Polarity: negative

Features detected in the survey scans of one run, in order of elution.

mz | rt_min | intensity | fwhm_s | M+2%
247.938 | 8.57 | 5.1e0 | 7 | -
563.139 | 8.57 | 4.1e0 | 4 | -
235.929 | 8.60 | 5.1e0 | 7 | -
102.948 | 8.62 | 1.4e1 | 7 | -
259.822 | 8.62 | 9.1e0 | 8 | -
564.700 | 8.62 | 5.3e0 | 6 | -
250.948 | 8.64 | 1.0e1 | 10 | -
117.929 | 8.64 | 1.0e1 | 8 | -
316.870 | 8.64 | 8.1e0 | 7 | -
189.890 | 8.65 | 1.2e1 | 9 | -
318.751 | 8.65 | 5.1e0 | 8 | -
427.804 | 8.65 | 4.1e0 | 9 | -
590.626 | 8.65 | 3.0e0 | 7 | -
247.941 | 8.67 | 1.2e1 | 7 | -
305.875 | 8.67 | 6.1e0 | 10 | -
651.151 | 8.69 | 1.7e1 | 14 | -
174.867 | 8.71 | 1.4e1 | 16 | -
298.812 | 8.71 | 1.1e1 | 9 | -
753.058 | 8.71 | 6.1e0 | 10 | -
486.743 | 8.71 | 3.0e0 | 7 | -
137.008 | 8.72 | 1.6e1 | 14 | -
305.783 | 8.72 | 1.5e1 | 9 | -
418.791 | 8.72 | 7.0e0 | 10 | -
188.890 | 8.74 | 9.1e0 | 7 | -
190.937 | 8.74 | 6.1e0 | 13 | -
142.901 | 8.76 | 1.6e1 | 6 | -
102.944 | 8.76 | 1.4e1 | 12 | -
217.829 | 8.76 | 8.1e0 | 13 | -
136.890 | 8.76 | 4.1e0 | 13 | -
309.784 | 8.79 | 6.1e0 | 7 | -
104.930 | 8.81 | 8.1e0 | 21 | -
103.919 | 8.81 | 6.1e0 | 33 | -
240.878 | 8.82 | 8.1e0 | 7 | -
154.950 | 8.84 | 8.1e0 | 8 | -
186.887 | 8.86 | 6.1e0 | 9 | -
248.939 | 8.88 | 1.2e1 | 13 | -
219.830 | 8.89 | 4.1e0 | 9 | -
134.888 | 8.89 | 3.0e0 | 8 | -
174.869 | 8.91 | 1.6e1 | 19 | -
117.925 | 8.91 | 1.3e1 | 10 | -
172.957 | 8.94 | 3.0e0 | 7 | -
118.935 | 8.98 | 6.1e0 | 5 | -
305.793 | 8.99 | 9.4e0 | 7 | -
589.674 | 9.01 | 3.0e0 | 7 | -
248.943 | 9.03 | 1.7e1 | 5 | -
158.937 | 9.05 | 4.1e0 | 8 | -
344.867 | 9.06 | 1.6e1 | 6 | -
215.166 | 9.08 | 8.4e0 | 29 | -
114.934 | 9.08 | 8.1e0 | 13 | -
154.947 | 9.08 | 6.1e0 | 11 | -
148.905 | 9.10 | 1.8e1 | 11 | -
187.889 | 9.10 | 7.9e0 | 8 | -
218.829 | 9.11 | 1.2e1 | 12 | -
302.796 | 9.13 | 1.3e1 | 5 | -
344.851 | 9.13 | 1.2e1 | 6 | -
187.943 | 9.13 | 9.1e0 | 4 | -
188.884 | 9.15 | 1.0e1 | 19 | -
221.156 | 9.18 | 9.1e0 | 6 | -
174.864 | 9.20 | 1.1e1 | 13 | -
248.942 | 9.20 | 1.1e1 | 16 | -
429.797 | 9.20 | 1.1e1 | 8 | -
173.933 | 9.20 | 4.1e0 | 11 | -
102.949 | 9.25 | 1.4e1 | 20 | -
176.856 | 9.30 | 1.0e1 | 10 | -
250.944 | 9.34 | 1.0e1 | 14 | -
623.655 | 9.34 | 3.0e0 | 6 | -
342.855 | 9.35 | 7.2e0 | 6 | -
112.985 | 9.37 | 1.2e1 | 4 | -
218.829 | 9.37 | 1.1e1 | 8 | -
142.901 | 9.39 | 1.1e1 | 18 | -
219.871 | 9.40 | 4.1e0 | 5 | -
140.899 | 9.42 | 1.6e1 | 11 | -
137.013 | 9.42 | 1.4e1 | 10 | -
102.934 | 9.42 | 1.4e1 | 15 | -
178.890 | 9.42 | 5.7e0 | 12 | -
118.923 | 9.42 | 4.1e0 | 9 | -
237.863 | 9.42 | 3.0e0 | 8 | -
103.920 | 9.44 | 5.1e0 | 21 | -
451.746 | 9.44 | 4.1e0 | 13 | -
270.865 | 9.45 | 1.1e1 | 12 | -
175.870 | 9.45 | 8.1e0 | 11 | -
187.890 | 9.47 | 8.1e0 | 8 | -
189.887 | 9.47 | 7.1e0 | 5 | -
317.754 | 9.47 | 5.1e0 | 6 | -
140.904 | 9.49 | 1.5e1 | 8 | -
344.864 | 9.51 | 1.5e1 | 7 | -
250.949 | 9.51 | 1.3e1 | 12 | -
117.929 | 9.52 | 1.8e1 | 28 | -
100.931 | 9.52 | 1.4e1 | 6 | -
401.814 | 9.52 | 9.1e0 | 12 | -
177.861 | 9.52 | 5.1e0 | 8 | -
168.993 | 9.54 | 8.1e0 | 10 | -
217.831 | 9.54 | 7.1e0 | 7 | -
103.920 | 9.54 | 5.1e0 | 21 | -
192.888 | 9.56 | 1.2e1 | 13 | -
144.926 | 9.56 | 1.0e1 | 5 | -
264.822 | 9.57 | 1.0e1 | 6 | -
129.935 | 9.57 | 4.8e0 | 9 | -
186.892 | 9.57 | 4.7e0 | 11 | -
218.986 | 9.59 | 4.1e0 | 12 | -
